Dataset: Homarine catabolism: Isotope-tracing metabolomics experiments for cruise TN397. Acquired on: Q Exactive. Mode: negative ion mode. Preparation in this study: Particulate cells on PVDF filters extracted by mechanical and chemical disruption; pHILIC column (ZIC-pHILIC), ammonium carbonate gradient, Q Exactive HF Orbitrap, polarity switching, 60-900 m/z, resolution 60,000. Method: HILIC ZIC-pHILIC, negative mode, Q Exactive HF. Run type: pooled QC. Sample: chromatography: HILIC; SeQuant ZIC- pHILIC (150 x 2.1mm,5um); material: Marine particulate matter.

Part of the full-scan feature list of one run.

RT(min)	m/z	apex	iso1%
11.70	209.9338	1.3e5	-
11.70	174.9615	7.4e4	-
11.70	146.0544	5.7e4	-
11.72	80.9157	4.2e5	-
11.72	78.9177	3.4e5	-
11.72	96.9837	1.9e5	-
11.72	135.0667	1.7e5	-
11.72	160.0621	1.5e5	-
11.72	61.0359	1.2e5	-
11.72	130.9564	1.1e5	-
11.72	216.0889	1.1e5	-
11.72	179.0568	1.1e5	-
11.72	190.0730	1.1e5	-
11.72	200.0938	1.1e5	-
11.72	174.0667	8.3e4	-
11.72	178.0616	7.8e4	-
11.72	151.0617	7.6e4	-
11.72	228.0887	7.1e4	-
11.72	94.0036	7.0e4	-
11.72	210.0782	6.9e4	-
11.72	169.0513	6.4e4	-
11.72	211.0736	5.7e4	-
11.72	193.0726	4.9e4	-
11.72	126.0300	4.7e4	-
11.73	136.0507	4.6e5	-
11.73	134.0350	4.1e5	-
11.73	122.0349	4.0e5	-
11.73	66.0085	3.3e5	-
11.73	286.9122	2.4e5	-
11.73	292.8920	1.1e5	-
11.73	160.0509	1.1e5	-
11.73	98.0349	1.0e5	-
11.73	77.9685	8.1e4	-
11.73	225.0893	8.0e4	-
11.73	191.0933	5.7e4	-
11.73	167.0569	5.7e4	-
11.73	164.0710	5.6e4	-
11.73	203.0934	5.1e4	-
11.73	126.0187	4.9e4	-
11.73	154.0614	4.6e4	-
11.75	210.9314	5.2e5	-
11.75	131.0354	4.3e5	-
11.75	108.0192	2.2e5	-
11.75	211.9310	4.9e4	-
11.75	151.0506	4.8e4	-
11.75	176.0460	4.7e4	-
11.76	146.0351	8.7e4	-
11.78	346.0563	1.8e5	-
11.78	115.0390	1.2e5	-
11.78	78.9657	8.8e4	-
11.78	156.9431	7.4e4	-
11.80	164.0823	5.0e4	-
11.81	135.9700	5.3e4	-
11.81	150.9373	5.1e4	-
11.83	211.0375	2.6e5	-
11.83	112.0142	5.6e4	-
11.83	196.0625	4.6e4	-
11.84	188.0560	2.4e5	-
11.87	194.9055	1.8e5	-
11.89	76.9869	4.5e5	-
11.89	69.0082	1.9e5	-
11.89	107.0369	7.5e4	-
11.89	174.0779	7.2e4	-
11.89	84.0273	6.7e4	-
11.90	148.0621	5.4e4	-
11.90	142.0402	4.7e4	-
11.92	61.9982	1.2e5	-
11.93	200.0570	5.7e4	-
11.95	61.0270	1.1e5	-
11.95	174.0668	4.3e4	-
11.96	122.0349	3.2e5	-
11.96	320.0113	2.6e5	-
11.96	283.2645	1.0e5	-
11.96	147.0292	9.8e4	-
11.96	213.0735	8.5e4	-
11.96	156.0560	5.6e4	-
11.96	188.0229	5.4e4	-
11.96	228.0698	5.4e4	-
11.96	132.9933	5.2e4	-
11.96	79.0290	5.1e4	-
11.96	129.0184	4.9e4	-
11.98	129.0378	9.9e4	-
11.98	167.0569	6.0e4	-
12.00	93.0334	2.3e5	-
12.00	168.0272	2.0e5	-
12.00	315.0690	1.9e5	-
12.00	147.0424	7.0e4	-
12.01	61.0271	1.2e5	-
12.04	186.0254	2.8e5	-
12.04	315.0814	7.9e4	-
12.04	88.0393	6.0e4	-
12.06	194.9965	1.5e5	-
12.06	337.0512	5.0e4	-
12.07	117.0911	8.8e4	-
12.07	147.0514	8.2e4	-
12.07	137.0460	7.3e4	-
12.09	202.0031	9.6e4	-
12.09	272.0544	5.9e4	-
12.09	135.9700	4.6e4	-
12.10	488.1629	7.2e4	-
12.10	205.1595	6.9e4	-
12.12	319.0508	2.1e5	-
12.12	211.9122	5.4e4	-
12.12	93.0003	4.7e4	-
12.13	101.0597	1.9e5	-
12.13	181.0137	1.3e5	-
12.13	377.0861	8.1e4	-
12.13	158.0716	6.7e4	-
12.13	217.0828	6.4e4	-
12.13	113.0233	5.2e4	-
12.15	237.1244	9.3e4	-
12.15	179.0567	5.0e4	-
12.16	157.0114	6.8e4	-
12.16	112.0142	5.0e4	-
12.18	341.1092	4.1e5	13
12.18	122.0349	3.4e5	-
12.18	61.0089	5.6e4	-
12.18	228.0890	5.5e4	-
12.18	191.0933	4.7e4	-
12.19	88.9869	4.5e4	-
12.21	116.9275	2.4e5	-
12.24	61.0361	1.1e5	-
12.24	215.0095	4.5e4	-
12.25	174.9542	9.3e4	-
12.25	200.0937	6.1e4	-
12.25	286.9125	5.6e4	-
12.25	95.0603	5.4e4	-
12.25	156.9428	4.6e4	-
12.27	159.0294	7.9e4	-
12.29	160.0608	2.1e5	-
12.29	61.0018	1.9e5	-
12.29	174.0878	8.4e4	-
12.29	176.0823	4.5e4	-
12.30	122.0349	3.5e5	-
12.30	61.0268	8.8e4	-
12.32	131.0816	1.1e5	-
12.32	158.0716	6.3e4	-
12.32	135.9700	5.3e4	-
12.33	154.9466	3.1e5	-
12.35	232.9246	8.3e4	-
12.35	94.0036	6.1e4	-
12.35	115.0139	4.5e4	-
12.36	164.0823	5.0e4	-
12.36	93.0276	4.7e4	-
12.38	244.0591	8.6e4	-
12.38	115.0027	5.2e4	-
12.38	88.9869	4.6e4	-
12.39	61.0175	4.7e5	-
12.39	78.9579	6.2e4	-
12.39	211.9121	5.3e4	-
12.41	122.0349	4.3e5	-
12.41	88.0393	2.5e5	-
12.41	178.0617	7.3e4	-
12.41	191.0567	5.7e4	-
12.41	183.0671	5.7e4	-
12.41	154.0114	5.1e4	-
12.44	172.0096	9.6e4	-
12.44	61.0270	8.8e4	-
12.47	213.0737	9.4e4	-
12.47	78.9657	4.6e4	-
12.49	182.0581	6.0e4	-
12.52	117.9277	4.4e4	-
12.55	227.0576	4.7e4	-
12.55	82.9598	4.4e4	-
12.61	151.0617	6.1e4	-
12.63	179.0568	1.2e5	-
12.63	203.0935	7.5e4	-
12.63	112.0392	7.1e4	-
12.63	151.0505	6.9e4	-
12.63	80.0242	5.7e4	-
12.63	171.1384	5.7e4	-
12.63	109.0509	4.9e4	-
12.63	205.0727	4.8e4	-
12.63	121.0591	4.7e4	-
12.63	200.0573	4.6e4	-
12.64	61.0014	3.8e5	-
12.64	144.0558	1.4e5	-
12.64	61.0037	6.7e4	-
12.66	96.9590	2.9e5	-
12.66	78.9177	2.8e5	-
12.66	135.0667	2.0e5	-
12.66	134.8937	1.7e5	-
12.66	160.0621	1.7e5	-
12.66	200.0938	1.2e5	-
12.66	185.0828	1.2e5	-
12.66	165.0186	1.1e5	-
12.66	174.0780	7.7e4	-
12.66	107.0369	6.0e4	-
12.66	61.0079	5.9e4	-
12.66	199.0620	5.1e4	-
12.66	306.0501	4.7e4	-
12.66	211.0736	4.6e4	-
12.67	82.9598	7.0e4	-
12.67	157.0114	5.2e4	-
12.71	61.0174	5.0e5	-
12.72	156.9425	5.4e4	-
12.77	115.0138	5.7e4	-
12.77	134.0462	5.6e4	-
12.77	143.0354	4.4e4	-
12.78	76.9868	3.0e5	-
